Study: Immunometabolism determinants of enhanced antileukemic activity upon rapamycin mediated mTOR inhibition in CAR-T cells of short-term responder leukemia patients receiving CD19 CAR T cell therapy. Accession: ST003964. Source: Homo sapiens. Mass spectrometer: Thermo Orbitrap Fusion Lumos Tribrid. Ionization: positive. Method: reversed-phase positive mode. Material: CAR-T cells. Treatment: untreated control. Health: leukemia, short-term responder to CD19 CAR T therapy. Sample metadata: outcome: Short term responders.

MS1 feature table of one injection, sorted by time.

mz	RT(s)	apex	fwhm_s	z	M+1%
285.132	868	3.8e5	59	-	-
493.352	868	3.1e5	3	-	-
269.211	868	1.1e6	4	-	-
367.284	868	7.4e5	11	-	-
444.332	868	6.7e5	9	-	-
156.991	868	6.5e5	106	-	-
122.101	868	4.1e5	5	-	-
307.153	868	4.0e5	18	-	-
815.698	868	3.1e5	3	-	-
556.303	869	7.1e5	4	-	-
400.306	869	4.8e5	4	-	-
219.174	869	4.8e5	5	-	-
286.238	869	4.3e5	2	-	-
593.442	870	1.6e6	11	2	64
398.326	870	5.8e5	20	-	-
411.274	870	4.3e5	45	-	-
197.154	870	3.7e5	4	-	-
445.242	870	3.4e5	13	-	-
330.264	870	3.1e5	9	-	-
381.300	870	9.8e5	8	-	-
392.314	870	4.9e5	8	-	-
359.168	870	4.7e5	85	-	-
415.232	870	4.7e5	3	-	-
449.289	870	3.4e5	9	-	-
395.168	871	4.3e5	8	-	-
287.148	871	4.0e5	52	-	-
351.289	871	3.5e5	8	-	-
813.684	871	1.1e6	64	-	-
394.329	871	9.2e5	5	-	-
258.243	871	5.7e5	8	-	-
346.186	871	5.2e5	8	-	-
361.222	871	5.0e5	3	-	-
153.127	871	4.7e5	3	-	-
418.280	871	4.7e5	10	-	-
291.231	871	4.4e5	2	-	-
486.379	871	4.4e5	6	-	-
388.269	871	4.3e5	15	-	-
279.195	871	4.3e5	9	-	-
559.309	871	4.2e5	11	-	-
297.206	871	4.1e5	10	-	-
573.288	871	4.1e5	17	-	-
351.253	871	4.0e5	6	-	-
371.168	871	4.0e5	29	-	-
409.295	871	3.9e5	3	-	-
163.148	871	3.8e5	6	-	-
207.211	871	3.8e5	5	-	-
137.060	871	3.7e5	5	-	-
283.116	871	3.7e5	13	-	-
276.181	871	3.6e5	4	-	-
327.217	871	3.5e5	3	-	-
480.280	871	3.4e5	3	-	-
465.430	872	6.2e5	16	-	-
158.154	872	3.6e5	7	-	-
343.211	872	3.0e5	6	-	-
571.429	872	1.5e6	11	2	67
416.337	872	5.6e5	24	-	-
472.363	872	5.4e5	32	-	-
432.296	872	4.6e5	24	-	-
286.165	872	4.4e5	20	-	-
412.342	872	3.9e5	9	-	-
533.257	872	3.9e5	3	-	-
571.309	872	3.7e5	5	-	-
366.248	872	3.7e5	3	-	-
259.169	873	1.4e6	4	-	-
342.300	873	1.2e6	8	-	-
352.321	873	8.0e5	10	-	-
360.311	873	6.5e5	13	-	-
366.300	873	6.5e5	7	-	-
349.273	873	6.2e5	23	-	-
357.152	873	6.0e5	85	-	-
453.248	873	5.3e5	27	-	-
469.241	873	4.9e5	159	-	-
534.328	873	4.6e5	19	-	-
406.280	873	4.0e5	5	-	-
379.284	873	3.8e5	9	-	-
344.243	873	3.4e5	10	-	-
279.159	874	2.0e6	6	-	-
810.598	874	1.3e6	90	-	-
370.331	874	1.3e6	9	-	-
214.217	874	5.8e5	8	-	-
377.305	874	5.5e5	49	-	-
414.322	874	4.7e5	5	-	-
685.436	874	3.8e5	7	-	-
410.275	874	3.8e5	10	-	-
335.295	874	3.8e5	9	-	-
293.137	874	3.6e5	6	-	-
705.582	874	1.1e6	50	-	-
111.522	874	8.8e5	10	-	-
787.604	874	8.2e5	69	-	-
365.267	874	5.5e5	9	-	-
357.300	874	4.7e5	8	-	-
100.013	874	4.6e5	3	-	-
482.457	874	3.5e5	9	-	-
325.274	875	8.3e5	12	-	-
149.045	875	6.8e5	3	-	-
481.279	875	5.1e5	6	-	-
340.321	875	4.4e5	3	-	-
725.558	875	4.4e5	7	-	-
265.180	875	4.2e5	16	-	-
523.289	875	3.9e5	6	-	-
337.237	875	3.5e5	7	-	-
389.112	875	2.1e6	3	1	30
371.101	875	1.7e6	5	1	29
299.062	875	9.8e5	4	-	-
355.070	875	8.7e5	10	-	-
307.263	875	8.2e5	21	-	-
248.059	875	7.5e5	3	-	-
281.051	875	5.5e5	2	-	-
363.219	875	4.5e5	4	-	-
165.127	875	3.5e5	4	-	-
549.416	876	1.1e6	9	-	-
258.170	876	4.7e5	11	-	-
429.210	876	4.1e5	62	-	-
493.351	876	3.9e5	6	-	-
277.216	876	3.4e5	3	-	-
203.143	876	3.8e5	6	-	-
185.117	877	4.9e5	8	-	-
100.014	877	4.5e5	3	-	-
499.289	877	3.7e5	7	-	-
311.258	877	3.6e5	12	-	-
177.091	877	3.2e5	14	-	-
113.017	878	7.4e5	30	-	-
343.787	878	7.2e5	27	-	-
549.918	878	6.7e5	10	-	-
365.234	878	6.1e5	33	-	-
339.208	878	5.8e5	3	-	-
428.337	878	5.4e5	22	-	-
425.326	878	4.7e5	10	-	-
301.165	878	4.7e5	42	-	-
184.073	878	4.4e5	10	-	-
353.305	878	3.4e5	3	-	-
122.101	878	1.1e6	3	-	-
321.169	878	3.8e5	5	-	-
442.353	878	3.7e5	7	-	-
785.654	878	3.5e5	5	-	-
343.211	878	3.2e5	3	-	-
570.355	879	4.8e5	3	-	-
393.229	879	4.1e5	10	-	-
221.117	879	3.6e5	9	-	-
522.327	879	3.3e5	6	-	-
389.305	879	1.0e6	5	-	-
172.956	879	5.2e5	26	-	-
265.253	879	5.1e5	4	-	-
143.959	879	4.1e5	9	-	-
459.257	879	4.0e5	10	-	-
573.288	879	4.0e5	6	-	-
107.085	879	3.8e5	13	-	-
376.197	879	3.7e5	6	-	-
813.619	879	3.5e5	12	-	-
271.227	879	3.2e5	3	-	-
343.286	880	1.2e6	39	-	-
283.263	880	8.7e5	7	-	-
111.522	880	8.2e5	4	-	-
145.101	880	4.2e5	18	-	-
759.572	880	4.0e5	7	-	-
253.216	880	3.4e5	4	-	-
527.403	880	6.0e5	7	2	84
455.265	880	5.3e5	24	-	-
486.379	880	5.2e5	27	-	-
515.246	880	4.4e5	16	-	-
285.132	880	4.4e5	6	-	-
465.247	880	4.3e5	9	-	-
449.326	880	3.6e5	10	-	-
417.210	880	3.4e5	9	-	-
337.274	881	2.0e6	9	1	31
369.300	881	1.1e6	6	-	-
729.591	881	7.8e5	23	-	-
414.358	881	7.0e5	19	-	-
351.289	881	6.8e5	13	-	-
480.336	881	5.3e5	5	-	-
333.279	881	5.3e5	8	-	-
383.168	881	5.2e5	106	-	-
529.262	881	4.9e5	3	-	-
518.332	881	4.2e5	5	-	-
785.583	881	4.2e5	3	-	-
411.275	881	4.0e5	6	-	-
430.244	881	4.0e5	5	-	-
359.206	881	3.5e5	9	-	-
152.107	881	3.4e5	6	-	-
756.554	882	2.1e6	73	1	46
355.284	882	1.9e6	9	-	-
395.277	882	1.1e6	4	-	-
391.283	882	7.1e5	17	-	-
550.322	882	4.8e5	21	-	-
405.298	882	4.6e5	4	-	-
539.283	882	4.3e5	13	-	-
302.160	882	3.7e5	9	-	-
489.231	882	3.7e5	8	-	-
465.286	882	3.6e5	5	-	-
344.207	882	5.0e5	14	-	-
299.185	882	4.7e5	13	-	-
421.261	882	4.1e5	12	-	-
344.243	882	4.1e5	5	-	-
309.279	882	4.0e5	4	-	-
194.009	883	1.3e6	5	-	-
418.280	883	5.0e5	11	-	-
153.055	883	4.5e5	62	-	-
512.307	883	4.3e5	10	-	-
100.013	883	4.0e5	10	-	-
335.295	883	3.8e5	4	-	-
730.539	883	3.8e5	8	-	-
433.294	883	3.4e5	6	-	-
369.125	883	5.9e5	5	-	-
339.142	883	5.7e5	100	-	-
207.018	883	5.6e5	59	-	-
725.558	883	4.2e5	11	-	-
483.295	883	4.1e5	6	-	-
480.281	883	3.6e5	4	-	-
269.211	883	3.5e5	7	-	-
375.290	883	3.0e5	5	-	-
804.551	884	5.1e5	27	-	-
505.390	884	4.7e5	8	-	-
453.210	884	4.6e5	23	-	-
437.255	884	4.5e5	18	-	-
426.270	884	4.5e5	7	-	-
394.207	884	4.0e5	8	-	-
527.247	884	3.7e5	10	-	-
810.557	884	7.7e5	4	-	-
425.253	884	6.5e5	109	-	-
499.288	884	3.8e5	6	-	-
319.263	884	3.7e5	8	-	-
233.154	884	3.5e5	9	-	-
161.132	885	5.2e5	87	-	-
780.554	885	4.7e5	4	-	-
327.217	885	4.3e5	12	-	-
429.210	885	4.2e5	10	-	-
430.280	885	3.9e5	4	-	-
377.267	885	3.9e5	14	-	-
299.258	886	1.9e6	5	-	-
786.600	886	1.6e6	62	-	-
750.543	886	1.1e6	44	-	-
226.159	886	9.9e5	3	-	-
371.206	886	4.5e5	14	-	-
828.551	886	4.2e5	12	-	-
471.258	886	4.1e5	8	-	-
287.149	886	3.7e5	6	-	-
289.165	886	3.4e5	4	-	-
766.532	886	1.2e6	5	1	51
814.687	886	6.4e5	41	-	-
279.195	886	4.2e5	9	-	-
271.191	886	3.8e5	13	-	-
488.286	886	3.3e5	6	-	-
722.505	887	1.2e6	6	1	34
281.248	887	6.7e5	7	-	-
415.233	887	3.9e5	11	-	-
1000.287	887	3.9e5	5	-	-
511.291	887	3.6e5	8	-	-
404.228	888	6.2e5	31	-	-
167.070	888	5.4e5	53	-	-
491.373	888	5.1e5	9	-	-
302.160	888	4.3e5	4	-	-
101.509	888	4.1e5	27	-	-
430.244	888	4.0e5	18	-	-
423.200	888	3.9e5	13	-	-
440.374	888	3.7e5	5	-	-
678.479	888	1.1e6	6	-	-
227.201	888	5.4e5	4	-	-
421.332	888	4.2e5	8	-	-
169.977	888	3.9e5	4	-	-
531.407	888	3.8e5	5	-	-
634.453	889	9.8e5	7	1	48
753.562	889	6.0e5	50	-	-
497.236	889	4.2e5	10	-	-
349.200	889	4.2e5	10	-	-
488.358	889	4.0e5	12	-	-
405.336	889	3.8e5	3	-	-
153.127	889	3.4e5	5	-	-
313.201	889	3.4e5	4	-	-
590.427	889	1.2e6	6	-	-
812.615	889	7.1e5	45	-	-
171.149	889	5.3e5	30	-	-
283.190	889	4.7e5	23	-	-
351.253	889	4.5e5	4	-	-
165.127	889	4.3e5	10	-	-
730.594	889	3.8e5	18	-	-
343.211	889	3.5e5	6	-	-
529.263	889	3.4e5	6	-	-
524.307	889	3.4e5	5	-	-
244.154	890	4.6e5	48	-	-
293.211	890	4.4e5	27	-	-
759.573	890	4.0e5	6	-	-
696.475	891	5.9e5	15	-	-
426.270	891	4.8e5	5	-	-
323.258	891	4.6e5	4	-	-
500.394	891	4.5e5	7	-	-
482.296	891	4.5e5	7	-	-
158.154	891	4.2e5	8	-	-
496.312	891	4.1e5	6	-	-
155.070	891	4.1e5	14	-	-
444.296	891	4.0e5	10	-	-
384.347	891	1.3e6	5	-	-
356.316	891	9.5e5	5	-	-
546.400	891	8.9e5	9	1	52
430.353	891	6.5e5	16	-	-
485.273	891	5.6e5	11	-	-
111.044	891	4.7e5	15	-	-
248.059	891	4.5e5	4	-	-
335.258	891	4.0e5	13	-	-
539.129	892	1.3e6	4	-	-
395.316	892	8.0e5	34	-	-
361.272	892	7.0e5	5	-	-
181.086	892	6.2e5	31	-	-
557.294	892	5.2e5	39	-	-
344.243	892	4.8e5	7	-	-
309.279	892	4.4e5	12	-	-
376.196	892	4.1e5	3	-	-
433.331	892	3.4e5	7	-	-
769.557	892	1.4e6	34	-	-
679.448	892	1.1e6	17	1	48
502.374	892	9.8e5	6	-	-
365.305	892	7.3e5	47	-	-
122.101	892	6.8e5	11	-	-
787.669	892	5.6e5	50	-	-
449.325	892	5.1e5	6	-	-
493.351	892	4.6e5	7	-	-
277.180	892	4.0e5	15	-	-
575.304	892	3.7e5	7	-	-
492.317	892	3.7e5	4	-	-
350.305	892	3.6e5	3	-	-
400.342	892	3.6e5	5	-	-
423.200	892	3.2e5	5	-	-
368.316	893	1.6e6	5	-	-
458.348	893	6.5e5	8	-	-
511.252	893	5.7e5	7	-	-
383.168	893	5.6e5	26	-	-
412.342	893	5.5e5	5	-	-
477.356	893	4.2e5	8	-	-
453.210	893	4.2e5	6	-	-
522.291	893	4.1e5	13	-	-
453.248	894	4.6e5	12	-	-
552.338	894	4.6e5	5	-	-
390.298	894	4.3e5	2	-	-
371.168	894	3.8e5	2	-	-
752.558	894	1.1e6	61	-	-
627.535	894	5.1e5	33	-	-
137.060	894	4.1e5	5	-	-
217.105	894	3.8e5	5	-	-
403.233	895	1.5e6	4	-	-
301.165	895	6.2e5	29	-	-
355.211	895	5.5e5	29	-	-
435.309	895	4.7e5	53	-	-
520.312	895	4.6e5	11	-	-
366.212	895	4.6e5	14	-	-
445.241	895	4.5e5	3	-	-
439.270	895	4.5e5	14	-	-
467.301	895	4.4e5	10	-	-
457.204	895	3.5e5	3	-	-
776.566	895	8.0e5	7	-	-
137.132	895	6.4e5	35	-	-
440.374	895	4.9e5	9	-	-
414.322	895	4.9e5	14	-	-
463.341	895	4.9e5	4	-	-
780.553	895	4.0e5	5	-	-
732.549	896	1.4e6	8	1	46
299.062	896	7.3e5	8	-	-
437.215	896	4.2e5	14	-	-
152.107	896	4.1e5	10	-	-
521.118	897	1.5e6	5	1	43
111.522	897	1.1e6	6	-	-
558.319	897	6.2e5	4	-	-
628.194	897	4.9e5	4	-	-
688.521	897	2.1e6	6	1	39
556.155	897	1.3e6	6	1	45
550.322	897	5.7e5	17	-	-
197.154	897	4.4e5	30	-	-
529.262	897	4.4e5	4	-	-
645.498	898	9.1e5	6	-	-
179.143	898	5.3e5	67	-	-
295.115	898	4.0e5	4	-	-
488.395	898	3.9e5	5	-	-
555.315	898	3.8e5	6	-	-
477.336	898	7.1e5	3	-	-
427.270	898	5.5e5	6	-	-
515.283	898	5.1e5	10	-	-
362.254	898	4.8e5	10	-	-
367.284	898	4.3e5	4	-	-
143.959	898	4.2e5	7	-	-
544.421	898	4.1e5	19	-	-
416.301	898	3.9e5	3	-	-
706.453	899	1.3e6	3	-	-
338.218	899	5.9e5	25	-	-
751.546	899	5.6e5	31	-	-
522.291	899	5.0e5	5	-	-
475.340	899	4.9e5	6	-	-
407.315	899	4.1e5	5	-	-
458.275	899	3.9e5	4	-	-
482.260	899	3.4e5	5	-	-
470.384	899	8.6e5	19	-	-
243.123	899	5.8e5	43	-	-
421.331	899	5.6e5	11	-	-
758.568	900	8.6e5	89	-	-
339.142	900	5.9e5	8	-	-
489.231	900	4.6e5	8	-	-
276.181	900	4.4e5	20	-	-
207.018	900	4.4e5	5	-	-
518.332	900	4.1e5	14	-	-
508.305	901	7.0e5	3	-	-
122.100	901	6.8e5	22	-	-
363.326	901	6.3e5	14	-	-
481.241	901	5.8e5	166	-	-
